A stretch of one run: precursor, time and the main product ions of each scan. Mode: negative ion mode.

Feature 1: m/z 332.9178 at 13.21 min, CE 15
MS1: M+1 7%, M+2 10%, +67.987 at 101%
# major (above 30% of base peak)
112.985, 139.076, 155.073, 174.051, 242.167, 266.044, 268.976, 273.010, 278.111, 284.091, 289.150, 318.241
# moderate (5-30%)
180.974, 231.944

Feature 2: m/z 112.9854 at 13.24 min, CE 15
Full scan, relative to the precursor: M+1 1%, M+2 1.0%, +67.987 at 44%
# major (above 30% of base peak)
89.086, 90.074, 94.036, 99.926, 101.004
# moderate (5-30%)
71.891

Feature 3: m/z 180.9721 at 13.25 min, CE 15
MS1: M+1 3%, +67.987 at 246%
# major (above 30% of base peak)
116.929

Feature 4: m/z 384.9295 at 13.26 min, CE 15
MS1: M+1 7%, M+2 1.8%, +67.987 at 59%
# major (above 30% of base peak)
112.986
# moderate (5-30%)
56.082, 141.058, 151.967, 152.940

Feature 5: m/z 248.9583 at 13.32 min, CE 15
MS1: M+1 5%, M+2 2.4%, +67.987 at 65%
# major (above 30% of base peak)
68.018, 69.095, 81.867, 86.958, 87.921, 112.984, 115.129, 119.123, 143.123, 206.978, 211.963
# moderate (5-30%)
50.943, 101.038, 104.106, 108.926, 118.968, 133.018, 137.936, 172.035, 208.255, 233.951, 242.928

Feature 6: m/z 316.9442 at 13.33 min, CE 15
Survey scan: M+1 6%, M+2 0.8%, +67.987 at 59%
# major (above 30% of base peak)
112.984
# moderate (5-30%)
114.988, 136.891, 146.024, 211.056, 226.953, 232.817, 259.098, 278.088

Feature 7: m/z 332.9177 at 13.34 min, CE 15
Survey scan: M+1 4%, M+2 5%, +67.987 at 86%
# major (above 30% of base peak)
112.985, 275.163, 289.044, 319.025
# moderate (5-30%)
110.934, 113.989, 175.084, 208.052, 212.079, 233.978, 279.105, 292.867, 294.128, 304.301

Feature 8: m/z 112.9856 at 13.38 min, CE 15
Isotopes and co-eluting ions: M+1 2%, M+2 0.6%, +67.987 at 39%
# major (above 30% of base peak)
53.987, 65.024, 65.096, 85.040, 100.015, 108.026

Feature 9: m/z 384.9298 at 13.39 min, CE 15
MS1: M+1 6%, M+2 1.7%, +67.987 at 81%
# major (above 30% of base peak)
112.987
# moderate (5-30%)
113.987, 114.991, 133.864, 136.903, 143.956, 147.892, 148.980, 162.918, 171.157, 180.975, 185.040, 187.037, 211.029, 214.916, 219.099, 272.015, 274.042, 306.034, 307.048, 341.104, 343.063

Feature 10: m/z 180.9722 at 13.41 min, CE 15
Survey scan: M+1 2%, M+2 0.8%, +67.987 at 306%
# major (above 30% of base peak)
119.051, 133.041, 154.994, 166.869

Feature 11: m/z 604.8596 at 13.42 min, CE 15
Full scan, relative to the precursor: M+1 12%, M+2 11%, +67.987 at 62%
# major (above 30% of base peak)
130.968, 174.955
# moderate (5-30%)
146.957, 146.963, 158.978, 178.942, 204.896, 234.908, 236.947, 262.002, 294.806, 304.913, 305.914, 314.729, 324.882, 343.893, 350.757, 390.875, 417.162, 473.682, 538.787, 540.156

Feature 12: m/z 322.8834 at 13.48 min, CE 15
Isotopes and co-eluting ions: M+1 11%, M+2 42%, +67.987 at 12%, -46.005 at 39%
# major (above 30% of base peak)
130.965, 146.961, 183.012, 197.029
# moderate (5-30%)
84.900, 85.947, 102.949, 132.907, 144.904, 146.923, 148.041, 156.892, 169.875, 171.855, 184.016, 217.838, 218.875, 235.867, 236.853, 240.074, 306.757, 307.804

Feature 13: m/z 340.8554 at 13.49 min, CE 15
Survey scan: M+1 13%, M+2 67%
# major (above 30% of base peak)
90.941, 102.948, 114.939, 120.895, 129.939, 132.919, 148.899, 159.946, 160.028, 167.860, 172.001, 174.895, 183.012, 184.019, 191.942, 192.833, 199.032, 206.846, 206.896, 254.031, 308.788, 324.129

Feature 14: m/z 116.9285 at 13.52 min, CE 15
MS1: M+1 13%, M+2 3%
# major (above 30% of base peak)
99.926, 116.930
# moderate (5-30%)
58.085, 64.938, 82.906, 100.926, 101.925, 116.926
# minor (below 5%)
83.933, 100.130, 101.931

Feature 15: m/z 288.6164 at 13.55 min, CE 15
# major (above 30% of base peak)
96.960, 118.929, 125.875, 134.893, 149.905, 151.925, 155.959, 200.852, 206.824
# moderate (5-30%)
101.934, 108.101, 116.930, 116.996, 124.005, 153.869, 190.849, 199.851, 226.833, 226.884, 230.065, 239.938, 270.786

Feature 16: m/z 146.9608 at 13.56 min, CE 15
# major (above 30% of base peak)
90.452, 99.928, 119.194, 139.736

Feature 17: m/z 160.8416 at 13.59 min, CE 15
# major (above 30% of base peak)
145.889, 147.896

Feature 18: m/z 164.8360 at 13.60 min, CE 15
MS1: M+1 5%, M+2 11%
# major (above 30% of base peak)
132.929, 148.897, 149.227

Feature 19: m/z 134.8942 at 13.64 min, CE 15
# major (above 30% of base peak)
67.449

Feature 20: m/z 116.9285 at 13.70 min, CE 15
# major (above 30% of base peak)
99.924, 116.930

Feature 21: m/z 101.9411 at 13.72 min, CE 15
# major (above 30% of base peak)
53.827, 60.573, 64.921

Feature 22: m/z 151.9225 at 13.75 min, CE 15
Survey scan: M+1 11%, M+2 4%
# major (above 30% of base peak)
86.142

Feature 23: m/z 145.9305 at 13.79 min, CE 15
# major (above 30% of base peak)
51.451, 93.738, 115.001, 132.972
# moderate (5-30%)
93.032, 120.605

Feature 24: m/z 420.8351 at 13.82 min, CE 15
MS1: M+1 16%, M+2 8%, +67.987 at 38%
# major (above 30% of base peak)
102.950, 146.939, 149.907, 174.878, 195.914, 206.848, 239.902, 250.840
# moderate (5-30%)
130.888, 130.951, 134.976, 151.922, 193.919, 204.832, 204.857, 217.832, 218.867, 220.849, 262.857, 292.834, 293.819, 356.822

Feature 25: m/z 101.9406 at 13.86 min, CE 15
# major (above 30% of base peak)
97.696

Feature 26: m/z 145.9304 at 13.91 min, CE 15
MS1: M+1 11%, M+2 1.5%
# major (above 30% of base peak)
76.737, 82.508

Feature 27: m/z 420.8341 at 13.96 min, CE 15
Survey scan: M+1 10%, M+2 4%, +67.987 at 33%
# major (above 30% of base peak)
102.948, 149.908, 151.924, 172.864, 174.877, 218.868, 239.902, 262.856, 330.814
# moderate (5-30%)
130.889, 130.893, 132.904, 146.939, 150.915, 151.918, 206.851, 219.865, 220.853, 222.840, 250.835, 294.689, 294.828

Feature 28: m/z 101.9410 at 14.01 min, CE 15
# major (above 30% of base peak)
62.200, 86.013

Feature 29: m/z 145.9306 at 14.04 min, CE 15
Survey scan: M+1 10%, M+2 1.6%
# major (above 30% of base peak)
59.933, 68.899, 69.910, 91.019

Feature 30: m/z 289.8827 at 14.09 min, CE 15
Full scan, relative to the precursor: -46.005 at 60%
# major (above 30% of base peak)
181.894, 209.874, 229.869, 245.858
# moderate (5-30%)
120.906, 141.172, 147.893, 154.944, 169.881, 185.864, 207.855, 210.855, 225.873, 226.864, 226.874, 227.849, 227.860, 227.866, 227.881, 229.838, 243.876, 243.883

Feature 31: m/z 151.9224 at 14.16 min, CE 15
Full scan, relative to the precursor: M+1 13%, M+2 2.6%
# major (above 30% of base peak)
147.891

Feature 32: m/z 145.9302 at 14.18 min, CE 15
# major (above 30% of base peak)
58.024, 99.928, 140.982

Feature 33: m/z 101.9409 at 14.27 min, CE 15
# major (above 30% of base peak)
85.430

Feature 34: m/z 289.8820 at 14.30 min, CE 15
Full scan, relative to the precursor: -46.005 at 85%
# major (above 30% of base peak)
157.012, 209.864, 225.869, 227.856, 229.879, 245.853
# moderate (5-30%)
157.895, 183.912, 184.922, 208.859, 226.928, 229.871

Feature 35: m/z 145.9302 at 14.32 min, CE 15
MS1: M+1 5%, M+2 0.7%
# major (above 30% of base peak)
66.063, 83.500, 89.129, 91.635, 124.988, 137.718, 141.641

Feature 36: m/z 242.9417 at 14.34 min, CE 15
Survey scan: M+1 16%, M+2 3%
# major (above 30% of base peak)
113.912, 130.966, 146.961, 188.053, 204.245, 225.858

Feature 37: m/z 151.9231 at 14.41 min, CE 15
# major (above 30% of base peak)
150.894, 151.888

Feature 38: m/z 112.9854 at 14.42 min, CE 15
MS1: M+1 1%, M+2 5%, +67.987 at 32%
# major (above 30% of base peak)
88.717, 99.926

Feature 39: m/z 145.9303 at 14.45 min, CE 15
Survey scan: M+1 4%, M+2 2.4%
# major (above 30% of base peak)
54.972, 83.266, 101.817, 128.243

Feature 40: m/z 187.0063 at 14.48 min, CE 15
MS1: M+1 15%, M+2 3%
# major (above 30% of base peak)
107.050, 187.004
# moderate (5-30%)
144.869, 168.859

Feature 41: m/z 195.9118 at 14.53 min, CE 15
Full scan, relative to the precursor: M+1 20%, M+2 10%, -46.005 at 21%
# major (above 30% of base peak)
96.959, 148.896, 151.884, 151.912

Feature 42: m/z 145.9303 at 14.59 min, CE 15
# major (above 30% of base peak)
83.261, 118.742

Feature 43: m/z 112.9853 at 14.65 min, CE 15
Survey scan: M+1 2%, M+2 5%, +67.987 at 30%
# major (above 30% of base peak)
82.988, 99.925, 104.950

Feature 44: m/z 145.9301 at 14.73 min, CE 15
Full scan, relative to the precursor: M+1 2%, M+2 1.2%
# major (above 30% of base peak)
90.970

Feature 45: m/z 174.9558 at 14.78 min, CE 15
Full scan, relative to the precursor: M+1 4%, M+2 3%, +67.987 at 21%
# major (above 30% of base peak)
90.073, 102.970, 130.963, 159.889

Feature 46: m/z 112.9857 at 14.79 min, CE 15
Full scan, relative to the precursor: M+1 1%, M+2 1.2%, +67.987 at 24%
# major (above 30% of base peak)
99.924

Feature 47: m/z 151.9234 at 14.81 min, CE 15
# major (above 30% of base peak)
94.980, 107.797

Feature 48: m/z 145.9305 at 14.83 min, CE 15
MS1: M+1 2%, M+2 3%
# major (above 30% of base peak)
56.972, 106.178, 106.929, 129.989

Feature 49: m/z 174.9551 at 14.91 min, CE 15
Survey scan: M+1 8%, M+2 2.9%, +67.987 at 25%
# major (above 30% of base peak)
57.101, 70.266, 93.425, 118.969, 130.490, 152.759
# moderate (5-30%)
51.236, 132.903, 140.291

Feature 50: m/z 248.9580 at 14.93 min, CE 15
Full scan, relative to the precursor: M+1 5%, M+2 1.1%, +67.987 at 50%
# major (above 30% of base peak)
136.931, 139.961, 166.871, 180.918, 182.916

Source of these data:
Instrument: Waters SYNAPT G2-S
